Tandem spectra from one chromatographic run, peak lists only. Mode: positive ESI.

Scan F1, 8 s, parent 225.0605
'192.9934' '100'; '209.0328' '89'; '207.0313' '17'; '120.9939' '10'; '135.0085' '9'; '208.0405' '8'; '119.0000' '6'; '73.0505' '5'

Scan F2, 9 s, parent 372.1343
'267.9996' '100'; '266.9936' '55'; '356.0736' '30'; '251.9698' '23'; '250.9760' '23'; '73.0477' '22'; '282.0576' '18'; '281.0571' '16'; '248.9954' '13'; '174.9915' '12'; '74.0512' '12'; '148.0667' '11'; '356.0939' '9'; '266.0119' '8'

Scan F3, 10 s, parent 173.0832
'90.9052' '100'; '55.9387' '32'; '72.9362' '25'; '131.9239' '15'; '67.9348' '13'; '173.0856' '10'; '136.9224' '6'; '56.9434' '6'; '71.0609' '6'; '103.0292' '5'

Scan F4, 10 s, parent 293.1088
'293.1128' '100'; '149.0333' '27'; '91.0556' '23'; '84.9620' '10'; '177.1011' '4'

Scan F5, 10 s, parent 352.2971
'282.1517' '100'; '71.0857' '38'; '149.0247' '18'

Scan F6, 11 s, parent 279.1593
'149.0221' '100'; '201.0449' '17'; '121.0283' '15'; '93.0341' '5'; '65.0408' '4'; '173.0526' '4'

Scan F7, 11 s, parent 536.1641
'281.0505' '100'; '415.0308' '45'; '326.9679' '36'; '503.1024' '28'; '147.0686' '21'; '341.0154' '20'; '299.0640' '12'; '265.0253' '8'; '265.0128' '7'; '536.1688' '7'; '503.1286' '7'

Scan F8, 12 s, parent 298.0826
'266.0239' '100'; '282.0527' '94'; '206.0114' '47'; '249.9785' '30'; '249.9936' '26'; '250.0063' '13'; '208.0384' '12'; '208.0293' '8'; '174.8797' '7'; '74.0502' '7'

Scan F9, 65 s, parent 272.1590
'70.0675' '100'; '115.0859' '27'; '169.0979' '22'; '215.1203' '18'; '71.0720' '17'; '230.8742' '13'; '84.0842' '11'; '71.0488' '10'; '110.0657' '9'; '95.0561' '8'; '61.0582' '6'; '155.0891' '5'

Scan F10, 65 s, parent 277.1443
'70.0666' '100'; '110.0718' '52'; '84.0842' '43'; '83.0642' '39'; '235.1720' '20'; '239.1154' '10'; '56.0529' '10'; '55.9372' '5'

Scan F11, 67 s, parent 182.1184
'70.0666' '100'; '60.0546' '19'; '111.0510' '13'; '71.0707' '10'; '126.1006' '7'; '110.0701' '6'; '93.0578' '6'; '84.0797' '6'; '71.0529' '5'; '68.0541' '5'

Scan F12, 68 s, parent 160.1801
'72.0825' '100'; '126.1277' '23'; '72.9352' '16'; '56.9425' '16'; '100.9335' '10'; '55.9355' '8'; '97.9694' '7'; '56.9491' '6'; '55.0583' '6'

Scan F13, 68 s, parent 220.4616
'70.0666' '100'; '167.0957' '23'; '157.1090' '23'; '56.0528' '16'; '110.0776' '15'; '84.0793' '13'; '68.0545' '10'; '95.0626' '8'; '91.0525' '8'; '156.0520' '7'; '82.0680' '7'; '139.0850' '7'; '60.0580' '7'; '115.0865' '6'

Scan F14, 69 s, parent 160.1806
'72.0826' '100'; '126.1248' '17'; '56.9440' '12'; '84.0821' '10'; '55.9349' '5'

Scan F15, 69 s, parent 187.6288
'68.9852' '100'; '84.0829' '87'; '112.0837' '64'; '70.0669' '58'; '129.0398' '28'; '56.0530' '28'; '72.9374' '26'; '55.9397' '19'; '71.9323' '17'; '110.0086' '16'; '159.0732' '13'; '69.9857' '13'; '68.0524' '12'; '65.0466' '12'

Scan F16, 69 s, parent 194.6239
'70.0667' '100'; '135.0461' '26'; '107.0461' '18'; '77.0378' '14'; '158.0939' '10'; '93.0469' '9'; '72.0808' '8'; '135.0387' '7'; '112.0892' '6'; '81.0325' '5'; '152.0835' '5'; '110.0654' '4'

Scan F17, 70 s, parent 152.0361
'69.9854' '100'; '68.9840' '46'; '67.0218' '30'; '111.0105' '19'; '66.0211' '17'; '110.0109' '9'; '83.0162' '7'

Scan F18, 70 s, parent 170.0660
'68.9837' '100'; '86.9945' '20'; '110.0081' '12'; '66.0204' '11'; '69.9846' '6'

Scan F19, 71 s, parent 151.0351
'68.9844' '100'; '66.0214' '33'; '110.0091' '21'; '82.0154' '8'

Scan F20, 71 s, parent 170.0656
'68.9843' '100'; '86.9929' '21'; '110.0094' '11'; '66.0205' '11'; '69.9858' '5'

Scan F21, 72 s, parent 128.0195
'68.9842' '100'; '66.0210' '25'; '110.0109' '10'; '86.9940' '8'; '82.0152' '7'

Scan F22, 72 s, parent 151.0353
'68.9838' '100'; '66.0209' '33'; '110.0092' '20'; '82.0143' '9'; '86.9931' '5'

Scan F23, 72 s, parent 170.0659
'68.9844' '100'; '86.9939' '22'; '110.0091' '12'; '66.0210' '12'

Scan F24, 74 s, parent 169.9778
'68.9844' '100'; '86.9953' '23'; '110.0087' '13'; '66.0217' '11'; '118.9192' '10'; '102.9419' '9'; '144.9190' '5'; '103.9427' '5'; '95.0610' '4'; '69.9836' '4'

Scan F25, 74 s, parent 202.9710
'102.9443' '100'; '120.9539' '65'; '161.9792' '28'; '143.9688' '26'; '138.9642' '14'; '130.9493' '12'; '148.9603' '10'; '166.9592' '9'; '142.9250' '4'

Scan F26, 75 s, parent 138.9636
'102.9430' '100'; '120.9523' '16'; '130.9474' '12'; '118.9245' '10'; '84.0859' '5'; '84.9603' '4'

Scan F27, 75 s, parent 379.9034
'302.8585' '100'; '240.9041' '79'; '222.8891' '52'; '320.8579' '37'; '338.8817' '28'; '320.8718' '20'; '296.1758' '13'; '338.8584' '12'; '199.0957' '11'; '142.9280' '7'; '143.0187' '7'; '315.9371' '7'; '302.8353' '7'

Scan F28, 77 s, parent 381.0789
'164.9328' '100'; '381.0822' '47'; '203.0513' '37'; '112.8967' '26'; '82.9466' '22'; '196.8573' '21'; '172.0437' '18'; '205.0746' '16'; '260.8366' '13'; '260.8530' '9'; '186.9135' '8'; '80.9463' '7'; '289.0023' '6'; '206.8954' '5'

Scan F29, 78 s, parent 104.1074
'58.0675' '100'; '60.0823' '34'; '104.1055' '15'; '59.0749' '6'; '56.0519' '4'

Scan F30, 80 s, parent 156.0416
'156.0395' '100'; '112.0539' '99'; '110.0645' '81'; '56.0510' '69'; '81.0436' '61'; '93.0433' '58'; '82.0529' '54'; '112.0424' '42'; '66.0342' '42'; '83.0629' '39'; '110.0743' '39'; '82.0642' '31'; '80.0511' '31'; '54.0374' '25'

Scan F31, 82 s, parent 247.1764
'118.0868' '100'; '70.0672' '58'; '130.0980' '32'; '112.0869' '19'; '58.0678' '13'; '59.0760' '10'; '72.0824' '8'

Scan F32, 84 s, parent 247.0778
'72.0828' '100'; '118.0866' '51'; '55.0575' '19'; '247.0762' '18'; '70.0674' '9'; '130.0944' '6'

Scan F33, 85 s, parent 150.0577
'61.0135' '100'; '56.0528' '64'; '133.0321' '11'; '74.0259' '10'; '104.0542' '9'; '87.0271' '9'; '102.0560' '7'; '72.0041' '5'

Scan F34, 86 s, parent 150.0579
'61.0135' '100'; '56.0529' '60'; '74.0254' '11'; '133.0315' '10'; '87.0271' '10'; '104.0536' '9'; '102.0546' '5'; '72.0048' '4'

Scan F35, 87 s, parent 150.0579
'61.0134' '100'; '56.0525' '58'; '74.0257' '11'; '133.0312' '10'; '87.0274' '9'; '104.0535' '9'; '70.9962' '4'

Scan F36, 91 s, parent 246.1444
'72.0824' '100'; '55.0569' '35'; '182.0821' '25'; '147.0763' '17'; '90.0566' '13'; '57.0590' '7'; '157.0944' '6'; '86.0952' '6'; '154.0515' '5'; '101.0716' '5'; '129.1020' '5'; '200.0887' '5'; '228.1179' '4'

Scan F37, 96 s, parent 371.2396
'254.1618' '100'; '195.1133' '77'; '118.0861' '34'; '371.2396' '15'; '167.1175' '12'; '194.1292' '11'; '266.9999' '11'; '70.0669' '7'; '125.0709' '7'; '211.1553' '5'; '237.1368' '4'; '250.9665' '4'

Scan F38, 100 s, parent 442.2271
'132.1024' '100'; '86.0977' '69'; '424.1783' '6'; '406.1717' '5'; '70.0674' '5'; '296.1107' '5'

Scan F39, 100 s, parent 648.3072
'276.1442' '100'; '294.1548' '54'; '258.1304' '28'; '230.1382' '18'; '248.1490' '9'; '355.1582' '5'; '294.1023' '4'

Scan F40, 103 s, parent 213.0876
'125.0708' '100'; '70.0664' '54'; '195.0715' '22'; '153.0674' '13'; '185.1310' '10'; '108.0793' '9'; '150.0957' '7'; '68.0519' '6'; '86.0985' '6'; '102.0475' '6'; '195.0920' '5'; '110.0963' '5'; '84.0482' '4'

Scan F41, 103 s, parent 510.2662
'225.0968' '100'; '338.1808' '91'; '510.2636' '30'; '208.0694' '16'; '207.0874' '11'; '286.1746' '10'; '197.1069' '9'; '152.0826' '8'; '179.0880' '8'; '195.0892' '6'; '195.0786' '5'; '320.1754' '5'; '110.0720' '5'; '173.0956' '5'

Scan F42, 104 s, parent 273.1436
'130.0867' '100'; '84.0824' '70'; '70.0673' '21'; '128.0710' '20'; '116.0719' '16'; '55.0577' '10'; '56.0529' '8'; '273.1468' '7'; '82.0661' '5'

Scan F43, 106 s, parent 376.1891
'181.0966' '100'; '245.0966' '21'; '125.0690' '7'; '144.1017' '7'; '227.0883' '6'; '376.1838' '5'; '70.0678' '5'; '153.0980' '4'

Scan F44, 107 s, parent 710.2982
'224.0769' '100'; '355.1615' '65'; '356.1216' '64'; '116.0703' '19'; '178.0713' '18'; '240.0951' '16'; '710.3054' '14'; '338.1334' '9'; '227.1023' '7'; '129.0653' '6'; '148.0573' '5'; '212.1023' '5'; '467.2563' '4'

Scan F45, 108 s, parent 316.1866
'70.0675' '100'; '183.1499' '44'; '72.0833' '25'; '175.1189' '19'; '116.0709' '18'; '158.0905' '14'; '211.1442' '11'; '173.1301' '10'; '114.0944' '10'; '86.0980' '9'; '128.1064' '8'; '138.0916' '5'; '219.1362' '5'; '217.1227' '5'

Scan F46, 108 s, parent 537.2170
'182.0801' '100'; '209.0894' '82'; '356.1491' '66'; '181.0976' '51'; '136.0752' '50'; '148.0616' '44'; '320.1223' '41'; '70.0676' '22'; '102.0564' '17'; '116.0692' '16'; '501.1716' '16'; '338.1316' '16'; '240.0979' '16'; '298.1339' '15'

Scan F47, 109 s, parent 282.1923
'195.1124' '100'; '282.1906' '39'; '121.0843' '28'; '167.1172' '28'; '125.0701' '20'; '70.0668' '17'; '104.0573' '11'; '120.0803' '10'; '264.1206' '7'; '98.0596' '6'; '178.0863' '6'; '264.0944' '6'; '164.0665' '5'; '154.0752' '4'

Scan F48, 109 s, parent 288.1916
'72.0824' '100'; '171.1484' '37'; '55.0568' '14'; '189.1225' '12'; '144.1013' '10'; '198.1071' '8'; '199.1427' '8'; '288.1875' '5'; '170.0600' '5'; '242.0751' '4'

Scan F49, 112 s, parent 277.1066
'201.1016' '100'; '163.0559' '80'; '139.0578' '55'; '213.0695' '50'; '218.1029' '49'; '136.0475' '48'; '174.0635' '40'; '214.0534' '36'; '135.0422' '36'; '162.0556' '35'; '145.0734' '34'; '144.0699' '34'; '242.0605' '32'; '231.0880' '31'

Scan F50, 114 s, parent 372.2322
'173.0905' '100'; '174.0946' '85'; '70.0666' '54'; '72.0820' '30'; '209.1282' '28'; '172.1516' '20'; '171.1477' '17'; '71.0697' '16'; '267.9970' '15'; '250.9672' '8'; '73.0860' '8'; '200.1395' '6'; '281.0210' '6'; '266.9944' '5'

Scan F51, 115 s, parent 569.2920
'569.2921' '100'; '245.1145' '18'; '325.1862' '12'; '226.1196' '10'; '244.1288' '10'; '355.1579' '9'; '70.0661' '9'; '280.1311' '5'; '307.1796' '5'; '169.1327' '5'; '291.0933' '4'; '181.0959' '4'; '116.0735' '4'; '533.2269' '4'

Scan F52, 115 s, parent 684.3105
'310.1290' '100'; '328.1409' '39'; '292.1169' '19'; '264.1212' '12'; '166.0896' '10'; '684.3063' '9'; '314.1835' '7'; '381.1975' '6'; '666.2632' '6'; '336.1499' '5'; '244.1044' '4'; '337.1706' '4'; '522.1790' '4'; '132.0842' '4'

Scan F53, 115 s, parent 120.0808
'77.0386' '100'; '51.0261' '76'; '91.0531' '63'; '103.0512' '40'; '50.0187' '40'; '65.0404' '39'; '102.0448' '15'; '118.0625' '12'; '93.0661' '10'; '63.0252' '7'; '53.0412' '7'; '78.0465' '5'

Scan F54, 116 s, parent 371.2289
'173.0927' '100'; '70.0669' '45'; '72.0829' '25'; '171.1482' '13'; '266.9984' '10'; '250.9648' '6'

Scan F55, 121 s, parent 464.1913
'238.0927' '100'; '192.0882' '90'; '120.0799' '19'; '166.0843' '18'; '175.0668' '12'; '428.1643' '8'; '237.1214' '8'; '246.0578' '6'; '211.0300' '5'; '236.1088' '4'

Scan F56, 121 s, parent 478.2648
'147.1010' '100'; '166.0840' '87'; '120.0792' '62'; '313.1812' '61'; '149.0822' '42'; '221.1353' '25'; '266.0981' '19'; '192.0853' '17'; '73.0668' '16'; '252.1675' '16'; '252.1216' '14'; '131.0741' '13'; '57.0359' '13'; '227.0932' '13'

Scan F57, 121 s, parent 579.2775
'175.1048' '100'; '158.0798' '86'; '166.0850' '71'; '269.1137' '61'; '414.2056' '53'; '414.1885' '50'; '240.0977' '42'; '227.1070' '31'; '136.0686' '31'; '397.1566' '30'; '224.0953' '27'; '120.0765' '26'; '368.1511' '24'; '129.0670' '23'

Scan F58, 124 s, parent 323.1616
'178.0855' '100'; '161.0592' '59'; '323.1612' '34'; '143.0487' '20'; '190.0946' '16'; '176.0700' '15'; '305.1617' '13'; '260.1382' '13'; '115.0553' '12'; '120.0783' '8'; '160.0788' '7'; '162.1035' '7'; '133.0642' '7'; '132.0800' '6'

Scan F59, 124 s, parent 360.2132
'185.1636' '100'; '86.0978' '93'; '72.0828' '47'; '213.1590' '32'; '261.1425' '21'; '148.0596' '13'; '69.0711' '8'; '55.0566' '7'; '130.0494' '7'; '84.0452' '5'

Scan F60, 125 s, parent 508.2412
'508.2410' '100'; '169.0991' '20'; '141.1004' '19'; '270.1483' '17'; '182.0824' '14'; '490.2444' '13'; '239.1057' '13'; '70.0672' '13'; '136.0743' '12'; '424.2129' '11'; '340.1454' '10'; '153.1061' '9'; '446.2045' '9'; '411.1897' '7'

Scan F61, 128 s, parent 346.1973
'185.1637' '100'; '86.0969' '77'; '72.0826' '48'; '213.1625' '28'; '249.0838' '24'; '144.1012' '20'; '233.1122' '20'; '70.0683' '12'; '137.9646' '10'; '144.0789' '6'; '175.1119' '6'; '231.0763' '6'; '84.0462' '6'; '130.0900' '5'

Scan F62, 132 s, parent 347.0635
'303.1457' '100'; '186.1635' '73'; '131.0013' '70'; '186.1130' '52'; '86.1011' '52'; '185.1618' '42'; '201.1020' '41'; '72.0822' '39'; '87.1005' '32'; '168.1038' '30'; '116.0676' '29'; '221.0284' '28'; '329.1082' '28'; '329.1491' '28'

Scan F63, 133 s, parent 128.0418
'81.0341' '100'; '53.0415' '97'; '82.0383' '78'; '110.0292' '73'; '109.0284' '57'; '54.0445' '52'; '51.0258' '20'; '128.0429' '7'; '70.0682' '7'; '52.0319' '6'; '50.0165' '6'; '69.0380' '5'; '63.0223' '5'; '57.0365' '5'

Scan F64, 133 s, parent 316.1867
'70.0666' '100'; '171.1116' '39'; '219.1325' '27'; '199.1079' '22'; '116.0694' '14'; '173.1288' '13'; '224.1045' '11'; '206.0939' '11'; '203.1022' '10'; '201.1225' '9'; '74.0614' '9'; '270.1017' '6'; '72.0823' '6'; '181.0985' '6'

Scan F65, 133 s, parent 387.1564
'178.0870' '100'; '161.0596' '63'; '215.1385' '21'; '70.0681' '18'; '143.0484' '18'; '187.1125' '16'; '200.0965' '14'; '120.0783' '13'; '171.0930' '13'; '369.0993' '12'; '176.0713' '11'; '137.9648' '11'; '115.0559' '10'; '288.1467' '10'

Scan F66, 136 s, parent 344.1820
'70.0676' '100'; '199.1064' '48'; '229.1173' '32'; '231.0912' '27'; '344.1856' '26'; '227.1027' '25'; '247.1325' '15'; '72.0824' '13'; '128.0699' '11'; '326.1112' '10'; '183.1083' '9'; '212.1035' '8'; '166.0978' '8'; '245.1033' '8'

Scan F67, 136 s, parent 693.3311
'693.3300' '100'; '604.2861' '33'; '491.2024' '23'; '377.1542' '10'; '491.1787' '8'; '576.2863' '8'; '676.3096' '7'; '446.1809' '5'; '349.1628' '5'; '463.2184' '4'; '110.0712' '4'; '252.1100' '4'; '675.3308' '3'; '463.1953' '3'

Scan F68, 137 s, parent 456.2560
'456.2553' '100'; '219.1334' '39'; '173.1268' '21'; '86.0964' '16'; '70.0673' '15'; '132.1053' '10'; '141.0584' '10'; '158.0884' '10'; '269.1515' '9'; '201.1268' '8'; '115.0906' '7'; '60.0496' '7'; '175.1168' '6'; '438.0605' '5'

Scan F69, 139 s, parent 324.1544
'70.0672' '100'; '181.0971' '92'; '209.0930' '43'; '84.0458' '41'; '116.0707' '33'; '324.1505' '16'; '306.1007' '5'; '306.1433' '5'; '260.1475' '5'; '151.0690' '5'; '213.1245' '5'; '178.0442' '4'

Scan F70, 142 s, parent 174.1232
'87.0444' '100'; '86.0614' '23'; '115.0713' '20'; '69.0362' '11'; '128.0775' '7'; '132.1085' '7'; '56.0540' '6'; '130.0662' '5'; '92.0519' '4'

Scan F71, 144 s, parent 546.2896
'453.2394' '100'; '315.1704' '57'; '372.1791' '50'; '129.1021' '41'; '528.2689' '40'; '157.0965' '34'; '471.2421' '32'; '333.1741' '30'; '198.0881' '30'; '443.2672' '29'; '354.1780' '29'; '425.2535' '28'; '269.1584' '27'; '390.2013' '25'

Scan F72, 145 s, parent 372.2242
'372.2249' '100'; '175.1165' '23'; '72.0823' '16'; '158.0915' '13'; '170.1162' '9'; '70.0671' '8'; '354.2122' '8'; '267.9965' '7'; '356.0716' '6'; '99.0415' '6'; '251.9700' '6'; '198.1090' '5'; '250.9659' '5'; '130.0887' '5'

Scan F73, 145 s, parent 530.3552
'229.1539' '100'; '70.0662' '13'; '213.1591' '10'; '185.1648' '8'; '302.2099' '6'; '86.0973' '5'; '116.0721' '4'

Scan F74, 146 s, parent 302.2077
'86.0981' '100'; '72.0828' '61'; '185.1651' '56'; '189.1229' '15'; '69.0725' '14'; '213.1585' '13'; '55.0570' '10'; '203.1366' '8'

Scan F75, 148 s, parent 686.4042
'242.1494' '100'; '357.2127' '97'; '225.1224' '24'; '372.1819' '18'; '215.1483' '13'; '86.0975' '12'; '131.1168' '12'; '458.2520' '10'; '189.1201' '7'; '506.1421' '7'; '387.1167' '6'; '309.1318' '5'; '237.0642' '5'; '132.0962' '5'

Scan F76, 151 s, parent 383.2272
'70.0666' '100'; '169.1320' '92'; '213.1238' '68'; '268.1634' '53'; '197.1281' '47'; '187.1069' '41'; '116.0700' '30'; '270.1141' '14'; '291.0667' '11'; '229.1503' '8'; '72.0825' '7'; '171.1211' '6'; '230.1587' '6'; '141.1022' '6'

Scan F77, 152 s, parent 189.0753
'86.0977' '100'; '132.1016' '29'; '84.0862' '16'; '143.1093' '11'; '56.9661' '9'; '171.0543' '6'; '73.0318' '4'

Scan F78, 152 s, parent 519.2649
'435.2262' '100'; '320.1540' '43'; '230.1371' '31'; '483.2470' '28'; '209.1283' '25'; '465.2310' '25'; '501.2523' '21'; '332.1606' '18'; '242.1546' '17'; '226.1207' '17'; '239.1369' '16'; '292.1624' '14'; '304.1688' '13'; '196.1357' '12'

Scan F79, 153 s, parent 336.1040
'86.0984' '100'; '300.1373' '31'; '142.0683' '25'; '319.0657' '24'; '336.1057' '24'; '272.1560' '20'; '194.1134' '18'; '223.0260' '17'; '122.0258' '17'; '138.0531' '16'; '318.1521' '15'; '125.0490' '11'; '195.0232' '11'; '105.0019' '10'

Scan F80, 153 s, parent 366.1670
'120.0801' '100'; '191.1184' '62'; '154.0484' '39'; '366.1661' '39'; '234.0618' '25'; '223.1514' '20'; '178.1296' '18'; '148.0547' '17'; '135.0324' '16'; '251.1490' '14'; '348.1548' '14'; '136.0370' '14'; '190.0552' '13'; '143.0843' '12'

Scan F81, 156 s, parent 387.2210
'387.2159' '100'; '149.0795' '38'; '173.0889' '28'; '75.0465' '21'; '158.0927' '21'; '175.1175' '19'; '70.0679' '18'; '116.0721' '15'; '168.0820' '15'; '131.0685' '12'; '57.0375' '10'; '369.1659' '9'; '129.0679' '9'; '196.0747' '9'

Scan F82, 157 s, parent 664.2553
'297.1148' '100'; '483.1861' '71'; '298.1033' '66'; '466.1544' '59'; '426.1496' '57'; '438.1541' '42'; '136.0746' '38'; '169.0598' '37'; '315.1295' '35'; '646.2101' '35'; '182.0809' '27'; '408.1474' '26'; '465.1707' '25'; '618.2455' '23'

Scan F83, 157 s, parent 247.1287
'86.0981' '100'; '201.1225' '47'; '74.0258' '44'; '132.1022' '28'; '70.0305' '22'; '155.1147' '17'; '158.0591' '13'; '130.0659' '12'; '184.0915' '10'; '69.0736' '9'; '72.0839' '5'; '138.0903' '5'; '132.0433' '5'

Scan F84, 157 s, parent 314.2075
'72.0828' '100'; '116.0711' '60'; '171.1500' '60'; '70.0671' '32'; '199.1458' '18'; '55.0572' '13'; '215.1379' '8'

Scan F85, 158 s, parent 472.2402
'472.2418' '100'; '155.0799' '30'; '268.1694' '17'; '454.2482' '14'; '205.0861' '11'; '70.0677' '10'; '325.1778' '7'; '127.0868' '6'; '357.1899' '6'; '287.1369' '6'; '86.0972' '5'; '148.0590' '5'; '229.1502' '4'; '143.1194' '4'

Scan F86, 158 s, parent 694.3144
'694.3148' '100'; '605.2658' '24'; '492.1886' '16'; '378.1392' '12'; '447.1731' '6'; '464.1801' '4'; '110.0723' '4'; '350.1526' '4'; '454.2607' '4'; '431.1905' '4'; '577.2968' '3'; '677.2795' '3'; '676.2552' '3'; '464.2065' '3'

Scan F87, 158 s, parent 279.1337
'149.0236' '100'; '70.0675' '33'; '201.0457' '12'; '279.1324' '10'; '121.0281' '7'; '93.0351' '6'; '136.0728' '4'

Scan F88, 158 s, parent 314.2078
'72.0826' '100'; '171.1495' '64'; '116.0714' '57'; '70.0668' '31'; '199.1423' '17'; '55.0564' '14'; '215.1392' '5'

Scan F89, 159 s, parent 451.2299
'451.2251' '100'; '156.0763' '37'; '110.0727' '15'; '279.1328' '9'; '227.1208' '8'; '181.1071' '6'; '138.0937' '6'; '405.2223' '6'; '192.0791' '6'; '433.2222' '5'; '197.1250' '4'; '86.0987' '4'; '144.0941' '3'; '287.1212' '3'

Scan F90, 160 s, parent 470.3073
'470.3031' '100'; '213.1220' '16'; '211.1553' '15'; '371.2373' '13'; '228.1804' '11'; '70.0673' '9'; '215.1342' '8'; '157.1065' '6'; '169.1321' '5'; '256.1821' '5'; '173.0888' '4'; '112.0848' '3'; '116.0736' '3'; '453.2897' '3'

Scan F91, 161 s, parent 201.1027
'130.0633' '100'; '158.0567' '58'; '182.0777' '20'; '77.0386' '16'; '81.0712' '13'

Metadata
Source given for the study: vinegar
Acquired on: Agilent 5977B,  TripleTOF5600
Material: commercial vinegar
Project: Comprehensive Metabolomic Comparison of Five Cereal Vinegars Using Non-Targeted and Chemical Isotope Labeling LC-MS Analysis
